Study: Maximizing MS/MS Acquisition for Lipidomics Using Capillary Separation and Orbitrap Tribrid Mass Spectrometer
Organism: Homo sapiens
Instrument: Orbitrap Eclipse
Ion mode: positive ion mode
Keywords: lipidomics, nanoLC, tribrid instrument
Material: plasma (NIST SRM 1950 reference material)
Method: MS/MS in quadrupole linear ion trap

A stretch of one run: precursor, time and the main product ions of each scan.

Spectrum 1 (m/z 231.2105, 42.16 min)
189.0320:522 160.9611:542 157.0360:374 147.0701:832 135.0880:527 133.1090:860 123.0510:369 121.0981:548 119.0950:999 109.1280:381 107.1170:540 105.1100:626 95.0890:698 93.0130:532 91.1060:459 81.0751:408 69.0211:403 56.9961:408

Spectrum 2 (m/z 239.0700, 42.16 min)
221.1760:999 192.9841:115 155.0430:133 133.0280:245 123.0351:271 111.0570:113 109.0890:223 104.9600:496 95.0390:180 91.0881:652 88.9970:358 81.1080:228 73.0690:350 71.0570:150 68.9820:142 58.9870:115 57.0101:588 54.9640:117

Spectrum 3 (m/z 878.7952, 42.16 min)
605.5480:508 604.5671:801 603.5910:560 602.5601:188 581.5671:442 580.5580:710 579.5681:999 578.5760:959 577.5391:600 576.5850:227 265.1790:90 184.1181:310 135.1021:86 109.1170:143 96.1001:119 95.0980:250 83.0591:127 81.0871:192

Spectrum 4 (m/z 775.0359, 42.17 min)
715.0181:122 604.9890:80 577.9930:89 551.9760:47 541.8580:97 513.8080:103 509.9391:182 482.8900:71 467.7640:93 425.7971:86 383.7590:99 315.3411:999 314.3540:566 184.1230:85

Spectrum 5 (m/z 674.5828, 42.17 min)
639.5120:160 582.8011:170 550.9971:427 523.8040:408 508.9750:968 482.0080:273 466.8271:598 424.6650:643 398.6730:197 398.0570:169 382.9911:261 382.6650:620 370.0921:173 354.7620:398 305.3540:343 304.2281:999 226.9970:286 184.0170:426

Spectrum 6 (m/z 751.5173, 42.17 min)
568.7801:32 369.4500:303 337.1021:214 215.0950:36 184.0561:107 175.0741:31 160.9580:68 149.0291:38 147.1870:40 146.8470:42 135.1360:63 103.0360:177 102.1251:999 85.0331:94

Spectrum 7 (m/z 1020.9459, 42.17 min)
649.4661:198 372.4610:119 371.2070:224 370.2971:999 369.3900:483 288.2140:128 243.2030:129 203.2190:113 201.0161:156 176.0381:112 164.0741:110 163.0451:110 161.8630:156 147.1020:170 135.1180:276 123.0080:128 98.0140:127 95.0330:223

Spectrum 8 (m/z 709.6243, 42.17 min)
589.3050:45 579.5630:36 541.5471:59 537.4080:46 525.8560:53 510.4130:36 478.4201:51 444.8250:38 394.2590:36 389.1530:38 369.2680:999 259.2000:72 243.1241:49 175.1130:99 161.1070:74 147.0670:73 109.1481:117 84.0291:59

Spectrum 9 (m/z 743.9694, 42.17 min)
727.1360:124 622.4490:68 621.8701:253 621.3110:67 603.6210:107 551.9321:86 539.9670:436 538.9490:78 512.8130:384 511.8470:68 497.8651:194 493.5141:62 470.9420:62 413.4781:94 185.0851:88 184.0260:999 125.0301:89 95.1040:71

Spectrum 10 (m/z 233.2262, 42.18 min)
217.0740:976 198.9980:153 173.0910:999 155.0250:634 150.1100:163 122.0251:164 111.0810:506 108.0960:209 107.0740:163 95.9530:113 95.0020:115 94.0830:112 89.0421:151 83.0441:200 81.1151:116 68.9381:112 57.0250:149 54.8941:127

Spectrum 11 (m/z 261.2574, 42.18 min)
178.1910:420 164.1901:333 149.9771:632 149.0180:614 136.1421:999 135.1690:859 122.0701:421 121.0180:457 110.1101:650 109.1001:562 107.9930:350 107.0670:946 99.0160:381 96.0770:367 93.0431:359 83.0161:393 81.0720:319 57.0000:541

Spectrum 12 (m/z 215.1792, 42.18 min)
187.1760:238 173.0901:460 159.0430:999 147.1770:334 145.0650:705 135.0670:185 133.1320:887 131.0610:330 121.0480:412 119.0421:474 107.1220:436 105.1100:483 95.0770:487 93.1240:280 91.0870:198 80.9761:484 79.0220:245 54.9371:206

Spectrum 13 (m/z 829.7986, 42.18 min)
575.5521:382 572.6021:999 571.6260:716 570.5380:168 551.6290:150 525.5281:253 524.5411:310 523.6421:98 501.5380:129 355.0320:119 313.2600:102 225.2740:95 184.0590:287 109.1490:94 95.0781:177 85.1220:117 83.0021:85 81.0850:188

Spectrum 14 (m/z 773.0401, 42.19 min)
712.9141:557 603.0680:455 589.0930:325 576.0981:449 539.7980:372 511.7150:427 507.9821:999 481.0170:295 465.7621:344 423.7470:358 381.7470:631 239.9661:339 239.1080:920 225.0990:522 222.0301:345 221.0430:779 184.0150:828 149.0190:325

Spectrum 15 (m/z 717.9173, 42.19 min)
608.0040:835 593.9990:340 580.8240:599 566.0240:250 544.8911:434 523.8970:321 516.8120:360 512.9111:926 485.7670:278 484.8290:227 470.8860:704 469.8800:257 443.7841:398 428.8661:722 401.7990:243 387.0180:422 385.7460:270 184.0410:999

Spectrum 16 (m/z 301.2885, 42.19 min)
283.0811:359 189.1150:591 175.1021:722 173.1290:322 161.0650:727 149.1301:294 147.0440:999 135.0981:469 133.0750:606 123.0120:481 120.9951:371 119.0820:302 107.1220:465 95.1190:626 93.0841:302 81.0510:306 69.0480:444 56.9730:500

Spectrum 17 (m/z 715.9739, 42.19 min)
607.0250:461 592.9041:228 580.0220:851 543.9191:349 522.8820:458 515.8691:476 512.0320:793 511.6970:461 484.9800:269 483.8420:277 469.8960:587 469.1411:260 468.6870:246 442.7321:277 427.8110:999 426.7601:364 400.7340:257 384.9370:347

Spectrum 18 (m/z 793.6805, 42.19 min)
652.6141:73 521.4150:35 185.2340:63 184.9211:57 184.0410:999 144.0600:97 142.8821:117 142.0450:151 88.1160:59

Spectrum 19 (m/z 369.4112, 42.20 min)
151.8150:88 147.8470:999 135.9450:619 134.0060:216 123.8900:282 109.9120:474 81.9000:161 69.9390:82

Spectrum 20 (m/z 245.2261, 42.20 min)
190.0080:108 176.0980:90 162.0770:238 148.0461:184 147.0590:138 134.1310:171 119.1140:265 115.0520:999 109.0770:85 101.0090:93 97.1330:169 95.0711:174 83.1160:87 81.0231:91 72.9550:128 68.9940:435 57.0120:86 55.0170:152

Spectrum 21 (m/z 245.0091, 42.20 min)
189.1481:349 175.1160:309 162.9711:312 161.0520:759 147.1281:581 135.1651:259 133.0990:955 121.0721:253 119.0581:999 107.1130:355 105.0180:661 98.9871:259 93.0240:279 91.0191:303 80.9771:434 69.0570:307 56.9881:291 54.9851:301

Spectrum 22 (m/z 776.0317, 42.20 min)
762.4250:317 718.9130:273 626.0320:280 608.9170:332 582.3360:387 581.9371:310 575.7820:305 555.9481:434 522.8450:295 514.1170:367 513.7451:327 486.7140:345 471.9200:594 444.8231:807 443.8240:339 430.0901:336 356.9480:632 130.0490:999

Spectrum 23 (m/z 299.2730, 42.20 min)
281.0830:425 215.0861:363 203.1570:338 189.0681:568 173.0830:943 159.0661:861 147.0891:770 145.0461:610 135.1530:522 133.0620:640 121.1200:482 109.1000:999 107.1040:445 105.0480:362 95.0370:839 80.9731:692 68.9861:366 56.9701:502

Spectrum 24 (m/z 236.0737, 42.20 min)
219.0820:999 180.1380:278 179.2170:106 140.9281:556 135.0831:68 133.0591:64 109.0420:74 105.0161:64 104.0200:77 102.1140:144 96.0390:69 95.0770:477 82.0220:77 81.0171:81 77.0270:115 57.9411:139 57.0490:413 55.9520:102

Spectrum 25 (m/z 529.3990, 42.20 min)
511.4280:184 258.1840:42 184.0381:999 104.0930:777 102.0870:158 85.9921:50

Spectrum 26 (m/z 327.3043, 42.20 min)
233.1210:471 214.9840:169 201.1600:371 187.1051:227 174.9940:353 173.0741:250 159.0571:395 153.0060:243 147.1320:216 145.0260:362 133.0960:271 121.1640:244 119.1170:236 107.0801:257 98.9520:999 95.0861:418 83.0330:184 56.9701:377

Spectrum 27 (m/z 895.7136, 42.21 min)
828.0060:579 805.3010:365 667.7881:483 639.4431:999 622.3030:417 604.9580:552 591.4660:412 583.5570:466 577.3600:394 543.7980:401 521.9640:413 435.4211:537 339.1481:727 289.1290:406 285.1750:495 183.9690:369 143.9720:367 94.9930:827

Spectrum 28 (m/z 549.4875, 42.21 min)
313.3170:210 265.2160:219 239.1680:366 237.1671:283 219.2260:255 137.1210:262 135.0170:383 123.0950:398 121.0630:481 109.0740:597 97.1140:511 95.1190:999 85.0680:373 83.0290:598 81.0810:716 71.0721:593 68.9710:430 67.0170:341

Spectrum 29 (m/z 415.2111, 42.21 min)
346.0810:154 255.0011:36 216.2410:36 202.0710:45 147.0670:34 135.1721:37 129.1500:89 119.0690:999 111.0140:57 99.0821:38 90.9760:73 88.0800:37 85.0610:38 74.0060:70 73.0030:80

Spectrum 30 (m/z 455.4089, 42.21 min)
393.1240:92 385.7291:282 373.3300:87 358.8590:88 357.7791:278 270.7250:93 231.1110:999 167.1940:185 159.1750:126 149.1250:257 121.0760:145 110.9761:175 101.9520:107 94.9690:172 83.0930:192 80.9850:180 71.0971:166 57.0170:236

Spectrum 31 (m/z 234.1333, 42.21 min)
217.0520:760 178.1660:182 173.1880:617 172.8740:554 155.1010:999 150.1500:261 136.0070:175 135.0470:153 121.1030:317 111.0400:551 107.9931:224 107.0281:345 95.1020:296 93.0611:203 83.0110:261 70.9911:150 69.0380:161 54.9091:237

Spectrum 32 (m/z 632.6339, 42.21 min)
614.7181:126 550.8751:144 523.7300:77 508.9510:164 481.8091:135 466.9220:230 439.7990:92 425.1500:73 424.7530:213 398.9221:99 397.0611:75 383.3680:69 382.6750:283 354.7530:180 282.3000:185 281.9730:74 264.3100:999 95.0710:78

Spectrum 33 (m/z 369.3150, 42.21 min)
259.3270:427 145.8800:86 138.1010:143 135.9250:999 133.9450:362 123.8590:435 121.8840:348 109.8790:709 105.9510:122 71.0340:93

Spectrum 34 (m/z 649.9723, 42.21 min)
550.0380:374 507.9670:231 465.8161:204 438.8511:155 423.7831:169 373.4140:589 369.4371:222 361.2680:742 319.1100:157 245.1780:144 215.0520:181 175.0551:171 149.1240:161 109.0921:232 107.0760:191 95.0080:232 92.9811:184 81.0630:999

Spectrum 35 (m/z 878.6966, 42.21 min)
605.7480:233 605.4431:436 604.5590:678 603.7540:313 603.4160:248 581.5211:504 580.6390:709 579.5651:999 578.5060:971 577.5560:648 576.6110:262 184.0500:932 109.0640:145 97.0800:126 96.1160:116 83.0900:133 82.1040:111 81.0660:175

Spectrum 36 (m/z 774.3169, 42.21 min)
715.9891:370 605.9590:279 591.8760:186 578.9880:505 542.9440:272 514.9050:612 510.9791:901 483.9550:398 468.8250:574 441.8010:315 426.8351:501 399.7080:274 384.6660:482 356.6811:244 316.2990:877 315.3411:999 314.2350:190 184.0020:676

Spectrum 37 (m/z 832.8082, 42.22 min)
773.6880:89 649.5701:196 576.5350:136 575.5010:59 573.5650:160 572.6600:216 571.6390:108 552.6230:51 550.3411:42 526.5960:41 313.3441:47 239.2160:44 184.0361:999 146.8970:64 109.0850:96 97.0951:54 83.0210:77 81.0170:86

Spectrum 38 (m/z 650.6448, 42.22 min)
650.6351:999 551.0230:132 442.3760:90 374.3441:351 373.2971:243 370.4441:193 369.3500:126 362.3210:488 361.3680:326 348.4250:78 264.1801:250 189.1340:81 149.0920:95 135.1371:81 109.0590:108 95.0860:162 82.0740:96 81.0960:552

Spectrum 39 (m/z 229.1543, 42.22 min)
187.1041:160 173.0530:303 159.0311:245 147.0551:460 145.1091:203 135.1080:211 133.0550:452 121.0891:199 119.0510:225 114.0700:138 109.0970:155 105.0900:161 100.1380:999 95.0810:301 93.0800:149 81.0500:181 69.0380:229 54.9610:185

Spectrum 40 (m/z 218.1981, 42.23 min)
174.0600:102 162.1581:51 156.0721:283 155.0101:70 148.1000:53 136.1411:42 134.1471:43 128.9421:56 121.0570:41 111.9750:132 111.0250:165 108.0881:48 101.0470:96 100.1141:999 83.9690:53 82.9680:64 55.9050:44 54.9390:101

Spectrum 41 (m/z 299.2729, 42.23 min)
282.0380:360 240.0840:548 190.1980:484 188.1211:492 159.1670:377 148.1340:397 147.1200:296 145.0660:366 120.8821:415 109.1360:329 97.0421:339 95.0530:615 89.1130:410 86.0420:487 85.0400:363 80.9690:541 71.0090:437 56.9930:999

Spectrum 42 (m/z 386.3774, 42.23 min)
369.2880:411 358.7591:999 300.1300:135 299.7030:193 299.0600:200 244.9720:165 240.0630:517 239.0170:483 227.9910:147 226.0290:899 225.0100:884 222.0760:402 221.0390:390 167.1301:257 148.9841:328 98.9991:254 90.9731:373 74.0540:367

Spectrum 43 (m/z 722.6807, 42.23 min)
517.5040:32 476.3280:50 364.1710:87 361.2120:96 347.9730:34 338.1601:35 216.0211:40 184.0780:78 156.1140:31 120.9781:31 95.0470:84 80.9990:51 76.0361:68 74.0651:999

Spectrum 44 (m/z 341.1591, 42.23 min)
324.9830:267 172.9590:33 159.0860:103 145.0900:54 133.0750:45 123.0150:35 118.9670:33 109.0961:40 98.9940:804 97.1220:43 91.0800:999 85.0840:70 81.0620:71 75.0711:49 73.0480:954 71.0110:64 68.9780:34 56.9481:153

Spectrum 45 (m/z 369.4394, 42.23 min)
145.8220:86 138.0060:150 135.9250:999 133.9380:373 123.8550:420 121.8390:341 109.8740:686 105.8590:114 57.9030:90

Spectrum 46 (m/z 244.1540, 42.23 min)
188.1100:306 162.1411:349 160.0010:210 150.0231:227 148.0511:411 147.1250:207 136.1160:345 134.1190:397 133.0260:175 121.1210:216 107.1401:205 96.1020:220 95.0960:284 83.0611:999 82.0921:153 81.1150:232 72.9340:244 54.9800:847

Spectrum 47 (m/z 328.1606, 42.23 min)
310.3460:70 243.9931:51 239.0940:999 234.0100:71 233.1030:83 225.2831:119 224.9710:240 221.0930:934 175.1400:51 160.0980:52 152.9141:62 145.0620:46 133.0700:53 98.9840:217 94.9710:77 90.9740:82 72.9960:79 57.0140:131

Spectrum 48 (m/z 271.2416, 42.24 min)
204.0511:282 189.9550:424 176.1320:405 175.0931:463 173.1721:275 167.1080:277 163.1191:458 148.0730:440 126.1560:334 110.1171:387 109.0900:712 94.8680:276 85.9871:358 83.0161:381 70.9970:623 69.0450:321 56.9291:999 54.9640:390

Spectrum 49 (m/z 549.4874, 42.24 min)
369.1050:257 355.0780:92 313.2661:106 299.0570:336 295.0540:304 239.0800:999 238.2170:87 225.0020:507 221.0381:678 167.0910:193 148.9711:278 97.0360:73 95.0950:143 85.0520:73 83.0691:104 81.0390:116 70.9611:102 69.0481:76

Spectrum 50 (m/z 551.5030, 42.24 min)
300.0811:282 241.0371:652 240.1170:999 227.0310:415 223.0890:322 222.0620:496 221.1720:379 123.1320:365 110.0461:368 109.1380:457 97.0830:292 95.0031:693 85.0020:690 84.0021:325 83.0151:700 81.0801:544 71.0670:583 69.0070:343

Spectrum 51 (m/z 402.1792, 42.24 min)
314.1080:179 300.0521:171 296.0200:390 295.0760:78 240.1190:229 239.0990:242 226.9890:73 226.0370:453 225.0251:359 222.1300:163 221.0381:134 185.0950:112 171.1620:144 167.0641:75 149.0130:97 99.9680:339 98.9990:999 91.0371:81

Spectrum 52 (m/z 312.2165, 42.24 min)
277.1740:308 267.2220:508 249.1600:616 239.9641:764 239.0470:388 231.0751:152 226.0690:403 225.0070:197 222.0350:793 221.1000:493 193.0510:176 179.1710:131 175.2050:122 165.0790:316 121.1520:186 91.0650:167 72.9540:256 56.9501:999

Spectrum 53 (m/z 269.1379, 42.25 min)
227.9850:89 213.7660:45 199.9481:84 196.1370:51 193.0751:43 158.1651:192 99.9210:599 99.0950:999 97.1020:104 87.9901:105 87.0551:43 85.0970:58 83.1171:43 81.0281:105 71.0140:135 56.9680:204 55.9430:123 54.9580:321

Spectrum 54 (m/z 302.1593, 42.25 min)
213.1250:142 141.0740:64 102.0520:59 98.9540:999 57.0140:50 54.9080:106

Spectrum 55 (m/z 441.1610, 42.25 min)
385.1350:51 381.2460:86 370.9610:47 370.3110:42 357.0130:56 352.1360:411 265.0731:48 199.0480:39 181.0581:41 159.0020:54 153.1150:42 109.0850:36 99.0651:999 83.0190:54

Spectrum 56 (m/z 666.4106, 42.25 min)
369.4540:999 287.4050:62 259.3680:61 257.3790:54 243.3560:92 233.3351:61 229.3681:42 215.2961:57 203.3611:51 189.3020:56 175.3051:87 161.3121:166 149.3210:65 147.3320:162 135.3640:117 109.4430:71 95.3931:60

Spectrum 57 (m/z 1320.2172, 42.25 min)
672.6541:999 671.6021:847 304.2600:78 303.3270:222

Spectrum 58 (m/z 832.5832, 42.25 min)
773.6130:71 649.5380:382 576.4050:44 573.5651:117 572.6360:174 571.5490:85 526.6331:44 525.4771:52 359.0291:94 355.0660:285 299.0010:79 239.0340:130 221.0310:72 184.0611:999 146.9421:90 108.9970:51 95.0981:61 80.9861:44

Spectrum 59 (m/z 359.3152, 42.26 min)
341.2760:85 270.1440:189 269.0150:36 226.1501:38 176.9831:48 100.0041:432 99.0380:999 85.0400:35 81.0670:42 71.0360:51 57.0340:41

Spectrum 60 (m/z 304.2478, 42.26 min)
286.9880:38 216.0011:48 215.1820:97 214.7761:36 198.9901:46 159.9961:57 143.1120:40 142.1130:33 117.1020:40 111.1281:999 99.0450:160 88.0810:71 73.0020:57 71.0430:33 69.0570:329
